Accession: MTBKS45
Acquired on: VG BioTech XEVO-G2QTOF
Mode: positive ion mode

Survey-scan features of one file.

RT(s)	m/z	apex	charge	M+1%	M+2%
44	384.930	3.5e2	-	-	-
44	141.957	4.0e2	-	-	-
44	102.035	2.7e2	-	-	-
45	263.936	4.4e2	-	-	-
45	398.899	3.0e2	-	-	-
45	156.015	5.4e2	-	-	-
45	184.964	4.7e2	-	-	-
45	314.925	2.7e2	-	-	-
45	199.944	3.2e2	-	-	-
45	132.133	5.8e2	-	-	-
45	146.029	3.2e2	-	-	-
45	382.934	3.0e2	-	-	-
45	158.958	3.9e2	-	-	-
45	242.004	5.1e2	-	-	-
45	426.903	3.2e2	-	-	-
46	216.951	6.6e2	-	-	-
46	147.112	3.6e2	-	-	-
46	133.098	4.8e2	-	-	-
46	115.087	4.6e2	-	-	-
46	130.087	3.1e2	-	-	-
46	224.988	3.2e2	-	-	-
47	518.803	3.7e2	-	-	-
47	338.845	4.2e2	-	-	-
47	129.024	2.7e2	-	-	-
47	406.957	5.2e2	-	-	-
47	223.022	4.0e2	-	-	-
47	420.806	2.8e2	-	-	-
47	406.943	2.6e2	1	35	-
47	376.935	2.9e2	-	-	-
47	504.767	2.8e2	-	-	-
47	572.753	6.3e2	-	-	-
47	189.163	4.9e2	-	-	-
47	656.717	5.9e2	-	-	-
47	658.716	4.3e2	-	-	-
47	742.674	2.7e2	-	-	-
48	628.815	4.3e2	-	-	-
48	488.803	3.2e2	-	-	-
48	462.763	3.4e2	-	-	-
48	628.826	3.1e2	-	-	-
48	544.853	3.1e2	-	-	-
48	1133.462	3.1e2	-	-	-
48	1089.473	2.9e2	-	-	-
48	964.548	5.8e2	-	-	-
48	963.536	4.8e2	-	-	-
48	223.026	4.3e2	-	-	-
48	630.812	2.6e2	-	-	-
48	965.527	3.2e2	-	-	-
48	1258.414	3.2e2	1	75	-
48	1088.491	3.4e2	-	-	-
48	1300.409	4.7e2	1	48	-
48	274.876	2.9e2	-	-	-
49	1130.463	6.1e2	-	-	-
49	207.891	5.9e2	-	-	-
49	880.566	5.8e2	-	-	-
49	1216.411	4.4e2	1	53	58
49	1005.517	4.0e2	-	-	-
49	1214.411	3.6e2	-	-	-
49	1047.493	3.1e2	-	-	-
49	882.578	3.0e2	-	-	-
49	376.807	6.0e2	-	-	-
49	922.553	4.5e2	1	38	-
49	879.579	4.4e2	-	-	-
49	1089.497	3.5e2	-	-	-
49	628.824	2.8e2	-	-	-
49	1006.520	5.0e2	-	-	-
49	921.555	3.7e2	-	-	-
49	880.594	3.4e2	-	-	-
49	586.867	2.8e2	-	-	-
49	1470.304	2.8e2	-	-	-
49	963.551	4.6e2	-	-	-
49	1131.463	4.4e2	-	-	-
49	1050.483	2.9e2	-	-	-
49	714.654	3.6e2	-	-	-
49	1134.446	3.4e2	1	64	-
49	132.131	3.2e2	-	-	-
49	1007.511	3.0e2	1	90	57
49	1259.393	2.9e2	-	-	-
49	1175.454	2.7e2	1	58	-
49	210.884	4.5e2	-	-	-
49	1089.472	2.9e2	1	95	-
49	526.758	2.8e2	-	-	-
49	459.773	4.9e2	-	-	-
49	632.639	4.3e2	-	-	-
49	672.829	4.0e2	-	-	-
49	223.024	2.6e2	-	-	-
49	252.039	5.3e2	-	-	-
49	754.578	2.8e2	-	-	-
49	315.951	2.8e2	-	-	-
50	628.777	2.6e2	-	-	-
50	466.728	5.0e2	-	-	-
50	376.813	3.9e2	-	-	-
50	800.575	3.4e2	-	-	-
50	802.571	3.2e2	-	-	-
50	718.603	3.1e2	-	-	-
50	754.798	3.1e2	-	-	-
50	382.761	5.4e2	-	-	-
50	718.613	5.4e2	-	-	-
50	968.519	3.2e2	-	-	-
50	466.732	5.5e2	-	-	-
50	517.808	4.0e2	-	-	-
50	419.963	3.2e2	-	-	-
50	571.760	3.0e2	-	-	-
50	210.971	2.7e2	-	-	-
50	336.993	6.6e2	-	-	-
50	382.770	6.5e2	-	-	-
50	550.698	5.3e2	-	-	-
50	376.897	4.9e2	-	-	-
50	215.073	4.6e2	-	-	-
50	634.656	5.6e2	-	-	-
50	588.869	4.6e2	-	-	-
50	235.914	3.5e2	-	-	-
50	351.886	3.5e2	-	-	-
50	806.534	3.2e2	-	-	-
50	335.991	3.1e2	-	-	-
50	433.848	2.9e2	-	-	-
50	601.767	5.8e2	-	-	-
50	231.987	4.3e2	-	-	-
50	386.736	3.9e2	-	-	-
50	463.098	3.5e2	-	-	-
50	151.952	6.5e2	-	-	-
50	394.028	4.0e2	-	-	-
50	470.697	3.2e2	-	-	-
50	331.871	3.0e2	-	-	-
50	439.805	2.9e2	-	-	-
51	554.664	3.6e2	-	-	-
51	183.961	3.4e2	-	-	-
51	419.949	3.0e2	-	-	-
51	392.913	2.8e2	-	-	-
51	210.973	6.2e2	-	-	-
51	105.109	5.1e2	-	-	-
51	195.065	4.4e2	-	-	-
51	280.819	4.1e2	-	-	-
51	324.963	3.3e2	-	-	-
51	480.832	3.1e2	-	-	-
51	421.042	2.9e2	-	-	-
51	386.745	4.3e2	-	-	-
51	112.895	3.9e2	-	-	-
51	247.914	5.8e2	-	-	-
51	407.015	5.0e2	-	-	-
51	209.956	4.3e2	-	-	-
51	207.208	4.5e2	-	-	-
51	392.997	4.2e2	-	-	-
51	422.720	3.3e2	-	-	-
51	259.984	3.1e2	-	-	-
51	348.786	6.3e2	-	-	-
51	349.228	3.1e2	-	-	-
51	484.937	3.2e2	-	-	-
51	286.783	3.2e2	-	-	-
52	157.108	4.6e2	-	-	-
52	386.961	2.8e2	-	-	-
52	470.807	2.6e2	-	-	-
52	116.071	5.1e2	-	-	-
52	494.850	4.2e2	-	-	-
52	286.787	3.4e2	-	-	-
52	187.034	6.0e2	-	-	-
52	399.144	4.2e2	-	-	-
52	168.005	4.1e2	-	-	-
52	297.069	3.9e2	-	-	-
52	349.007	5.8e2	-	-	-
52	381.081	4.8e2	-	-	-
52	156.076	4.3e2	-	-	-
52	171.013	3.3e2	-	-	-
52	567.935	2.7e2	-	-	-
52	105.110	6.5e2	-	-	-
52	448.758	4.4e2	-	-	-
52	101.070	2.8e2	-	-	-
52	186.032	4.6e2	-	-	-
52	171.016	4.6e2	-	-	-
52	106.050	4.1e2	-	-	-
52	544.736	3.7e2	-	-	-
52	312.818	3.2e2	-	-	-
52	584.689	2.8e2	-	-	-
52	320.967	3.5e2	-	-	-
52	120.068	3.2e2	-	-	-
52	292.819	3.4e2	-	-	-
52	550.691	2.9e2	-	-	-
52	373.034	2.8e2	-	-	-
52	431.996	2.7e2	-	-	-
52	270.200	2.6e2	-	-	-
52	189.134	5.4e2	-	-	-
52	582.694	4.6e2	-	-	-
52	148.083	3.4e2	-	-	-
52	414.754	2.8e2	-	-	-
53	275.849	5.1e2	-	-	-
53	449.734	4.3e2	-	-	-
53	456.893	2.8e2	-	-	-
53	139.917	5.1e2	-	-	-
53	323.940	2.9e2	-	-	-
53	249.037	3.9e2	-	-	-
53	259.116	3.9e2	-	-	-
53	215.019	3.4e2	-	-	-
53	285.017	3.3e2	-	-	-
53	312.834	2.8e2	-	-	-
53	240.867	3.4e2	-	-	-
53	214.058	5.5e2	-	-	-
53	249.039	4.3e2	-	-	-
53	381.076	5.0e2	-	-	-
53	139.914	3.4e2	-	-	-
53	120.064	3.4e2	-	-	-
53	416.756	2.7e2	-	-	-
